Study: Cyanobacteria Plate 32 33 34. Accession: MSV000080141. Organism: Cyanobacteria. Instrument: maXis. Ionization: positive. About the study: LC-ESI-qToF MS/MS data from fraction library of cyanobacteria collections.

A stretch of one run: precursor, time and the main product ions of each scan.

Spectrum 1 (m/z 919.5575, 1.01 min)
- Major [>15%]: 518.232 / 536.243 / 563.266 / 622.280 / 919.561
- Minor [<15%]: 477.264 / 506.267 / 535.240 / 564.272 / 578.290

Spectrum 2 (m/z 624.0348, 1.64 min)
- Major [>15%]: 622.028
- Minor [<15%]: 289.943 / 331.956 / 351.953 / 393.967 / 457.991 / 477.992 / 540.004 / 558.018 / 622.151

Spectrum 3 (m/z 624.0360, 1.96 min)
- Major [>15%]: 540.005 / 622.028
- Minor [<15%]: 393.972 / 415.969 / 455.987 / 475.996 / 477.991 / 558.016 / 622.123 / 624.029

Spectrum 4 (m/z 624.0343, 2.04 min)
- Major [>15%]: 540.005 / 622.028
- Minor [<15%]: 228.965 / 331.956 / 393.973 / 415.976 / 475.993 / 541.004 / 558.009 / 606.193

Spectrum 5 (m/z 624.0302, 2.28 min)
- Major [>15%]: 540.011 / 622.029
- Minor [<15%]: 289.941 / 291.948 / 393.968 / 413.977 / 455.985 / 475.995 / 558.016 / 622.113

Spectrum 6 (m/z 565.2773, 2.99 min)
- Major [>15%]: 181.134 / 198.068 / 199.070 / 200.065 / 434.184 / 435.188 / 436.183
- Minor [<15%]: 113.071 / 209.126 / 437.190

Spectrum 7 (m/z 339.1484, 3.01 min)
- Major [>15%]: 155.026 / 197.061 / 198.068 / 200.065 / 311.152 / 339.148
- Minor [<15%]: 127.050 / 157.023 / 163.099 / 266.131

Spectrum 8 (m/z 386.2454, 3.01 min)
- Major [>15%]: 170.115 / 185.165 / 188.053 / 205.078 / 213.160 / 386.245
- Minor [<15%]: 138.090 / 189.057 / 190.048 / 370.232

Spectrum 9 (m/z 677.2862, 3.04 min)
- Major [>15%]: 198.068 / 339.147 / 340.149 / 341.144
- Minor [<15%]: 155.025 / 200.064 / 266.128 / 311.153 / 313.149 / 342.145

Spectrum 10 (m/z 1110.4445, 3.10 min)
- Major [>15%]: 181.133 / 209.129 / 285.145 / 357.158 / 434.183 / 435.189 / 448.207 / 1012.479 / 1013.484 / 1014.477

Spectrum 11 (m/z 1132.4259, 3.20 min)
- Major [>15%]: 209.126 / 434.179 / 436.182 / 1014.485 / 1034.468 / 1052.470 / 1053.472 / 1054.471 / 1055.474
- Minor [<15%]: 901.387

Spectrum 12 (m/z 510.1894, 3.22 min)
- Major [>15%]: 121.065 / 186.091 / 204.102 / 510.190
- Minor [<15%]: 159.079 / 160.075 / 161.083 / 162.090 / 174.091 / 222.112

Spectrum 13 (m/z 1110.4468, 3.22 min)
- Major [>15%]: 181.133 / 209.128 / 285.145 / 434.185 / 435.188 / 436.182 / 448.207 / 1012.481 / 1013.481 / 1014.479

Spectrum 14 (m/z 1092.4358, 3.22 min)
- Major [>15%]: 209.129 / 285.144 / 372.189 / 434.185 / 436.182 / 448.211 / 526.185 / 1012.475 / 1013.482 / 1014.478

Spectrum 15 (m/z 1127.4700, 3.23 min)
- Major [>15%]: 181.132 / 209.128 / 285.144 / 434.185 / 436.183 / 448.209 / 1012.478 / 1014.474 / 1052.469 / 1053.474

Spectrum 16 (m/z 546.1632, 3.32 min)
- Major [>15%]: 121.065 / 186.090 / 204.101 / 546.165
- Minor [<15%]: 147.079 / 159.081 / 161.084 / 162.090 / 174.111 / 222.113

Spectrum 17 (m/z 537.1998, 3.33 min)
- Major [>15%]: 186.090 / 231.113 / 537.198
- Minor [<15%]: 121.064 / 204.102 / 209.114 / 214.086 / 222.111 / 232.116 / 291.134

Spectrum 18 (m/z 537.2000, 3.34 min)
- Major [>15%]: 186.093 / 231.113 / 249.124 / 537.199
- Minor [<15%]: 121.065 / 202.086 / 204.100 / 209.118 / 222.112 / 291.133

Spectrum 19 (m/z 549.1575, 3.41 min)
- Major [>15%]: 121.065 / 160.076 / 162.091 / 186.092 / 204.102 / 222.112 / 546.150 / 547.153 / 549.155
- Minor [<15%]: 161.083

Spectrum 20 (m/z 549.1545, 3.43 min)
- Major [>15%]: 121.065 / 161.084 / 162.090 / 186.091 / 204.102 / 222.112 / 546.149 / 547.151 / 549.151
- Minor [<15%]: 187.095

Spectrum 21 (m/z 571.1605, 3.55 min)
- Major [>15%]: 186.090 / 231.114 / 571.161
- Minor [<15%]: 121.064 / 159.079 / 204.102 / 222.115 / 232.112 / 249.122 / 291.129

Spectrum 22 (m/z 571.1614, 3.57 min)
- Major [>15%]: 121.065 / 186.091 / 204.101 / 231.113 / 571.160
- Minor [<15%]: 187.088 / 222.113 / 232.118 / 249.122 / 291.134

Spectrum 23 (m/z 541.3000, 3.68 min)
- Major [>15%]: 121.065 / 144.055 / 157.044 / 159.080 / 161.083 / 162.094 / 186.091 / 198.069 / 204.102 / 541.296

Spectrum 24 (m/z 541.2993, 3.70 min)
- Major [>15%]: 121.065 / 147.081 / 159.078 / 161.083 / 162.090 / 186.092 / 202.091 / 204.102 / 222.113 / 541.297

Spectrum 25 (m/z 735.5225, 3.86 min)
- Major [>15%]: 437.191 / 735.525
- Minor [<15%]: 391.086 / 438.190

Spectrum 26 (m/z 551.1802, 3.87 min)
- Major [>15%]: 121.066 / 150.092 / 174.090 / 202.087 / 203.087 / 245.092 / 263.103 / 264.107 / 289.080 / 551.178

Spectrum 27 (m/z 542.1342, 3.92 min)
- Major [>15%]: 121.066 / 202.086 / 204.103 / 208.097 / 542.134
- Minor [<15%]: 160.073 / 161.082 / 176.069 / 186.090 / 198.065

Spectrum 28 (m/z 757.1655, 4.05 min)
- Major [>15%]: 389.079 / 390.083 / 391.076
- Minor [<15%]: 162.092 / 389.218 / 392.077 / 393.073 / 394.074

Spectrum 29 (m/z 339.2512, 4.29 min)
- Major [>15%]: 337.105 / 339.251

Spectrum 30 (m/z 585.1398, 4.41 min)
- Major [>15%]: 121.065 / 150.092 / 174.090 / 202.086 / 245.092 / 263.103 / 585.140
- Minor [<15%]: 160.075 / 175.075 / 203.091
